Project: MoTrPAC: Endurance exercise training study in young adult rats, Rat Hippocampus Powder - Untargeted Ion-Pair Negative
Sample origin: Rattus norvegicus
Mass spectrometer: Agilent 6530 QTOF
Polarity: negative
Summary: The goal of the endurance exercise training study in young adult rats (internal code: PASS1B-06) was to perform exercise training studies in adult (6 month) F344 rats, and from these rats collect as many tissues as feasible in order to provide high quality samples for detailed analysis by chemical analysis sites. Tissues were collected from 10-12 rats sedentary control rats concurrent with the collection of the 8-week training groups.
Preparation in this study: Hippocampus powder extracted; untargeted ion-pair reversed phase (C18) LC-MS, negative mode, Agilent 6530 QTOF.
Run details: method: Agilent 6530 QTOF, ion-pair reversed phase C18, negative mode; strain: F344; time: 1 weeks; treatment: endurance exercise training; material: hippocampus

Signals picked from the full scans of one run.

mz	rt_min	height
572.312	14.60	3.1e3
1182.051	14.60	1.3e3
390.307	14.60	1.2e3
486.875	14.60	1.1e3
1149.042	14.60	1.1e3
920.020	14.60	8.8e2
809.587	14.62	3.7e3
1160.930	14.62	2.4e3
992.005	14.62	1.4e3
1020.005	14.62	1.1e3
823.024	14.62	9.3e2
730.299	14.63	4.2e3
815.277	14.63	3.9e3
852.420	14.63	1.5e3
768.445	14.63	1.5e3
858.172	14.63	1.4e3
1182.032	14.63	1.4e3
625.341	14.63	1.2e3
1118.018	14.63	8.9e2
527.321	14.63	8.9e2
227.201	14.65	4.2e3
990.986	14.65	3.4e3
1075.974	14.65	3.0e3
518.268	14.65	2.7e3
688.219	14.65	1.8e3
754.518	14.65	1.5e3
773.197	14.65	1.3e3
512.315	14.65	1.3e3
822.034	14.65	1.2e3
1064.458	14.65	1.2e3
727.579	14.65	1.2e3
374.163	14.65	1.1e3
472.002	14.65	1.1e3
323.166	14.65	9.3e2
1113.098	14.65	9.2e2
475.174	14.67	2.3e3
353.199	14.67	2.0e3
558.428	14.67	1.5e3
1058.022	14.67	1.5e3
632.277	14.67	1.5e3
551.321	14.67	1.4e3
1082.038	14.67	1.2e3
1160.035	14.67	1.1e3
565.326	14.67	1.1e3
994.021	14.67	9.2e2
646.327	14.68	3.7e3
900.255	14.68	3.4e3
985.229	14.68	2.9e3
478.149	14.68	2.5e3
1070.213	14.68	2.2e3
1155.182	14.68	2.1e3
731.305	14.68	1.8e3
824.552	14.68	1.7e3
563.126	14.68	1.7e3
567.104	14.68	1.5e3
475.340	14.68	1.5e3
560.150	14.68	1.5e3
817.278	14.68	1.3e3
1032.010	14.68	1.1e3
1140.037	14.68	1.1e3
1147.026	14.68	1.1e3
734.411	14.70	3.5e3
966.004	14.70	2.8e3
494.332	14.70	2.7e3
1066.007	14.70	2.7e3
822.611	14.70	2.2e3
1042.033	14.70	2.0e3
1148.029	14.70	1.6e3
1124.017	14.70	1.5e3
489.365	14.70	1.5e3
1065.012	14.70	1.5e3
902.424	14.70	1.5e3
1054.032	14.70	1.3e3
143.991	14.70	1.2e3
1188.046	14.70	1.1e3
495.297	14.70	1.1e3
787.602	14.70	1.1e3
1009.380	14.70	1.1e3
645.125	14.70	1.0e3
1024.025	14.70	1.0e3
924.407	14.70	8.9e2
1038.421	14.72	3.1e3
566.235	14.72	1.2e3
1102.040	14.72	1.1e3
526.318	14.72	1.1e3
498.308	14.72	1.0e3
580.343	14.72	9.7e2
729.271	14.72	8.8e2
953.445	14.73	4.2e3
931.463	14.73	3.4e3
1123.398	14.73	2.3e3
397.225	14.73	1.9e3
495.303	14.73	1.3e3
668.627	14.73	1.3e3
880.443	14.73	1.1e3
725.289	14.73	1.1e3
1070.013	14.73	1.1e3
978.019	14.73	9.3e2
1135.029	14.73	8.9e2
786.268	14.75	3.7e3
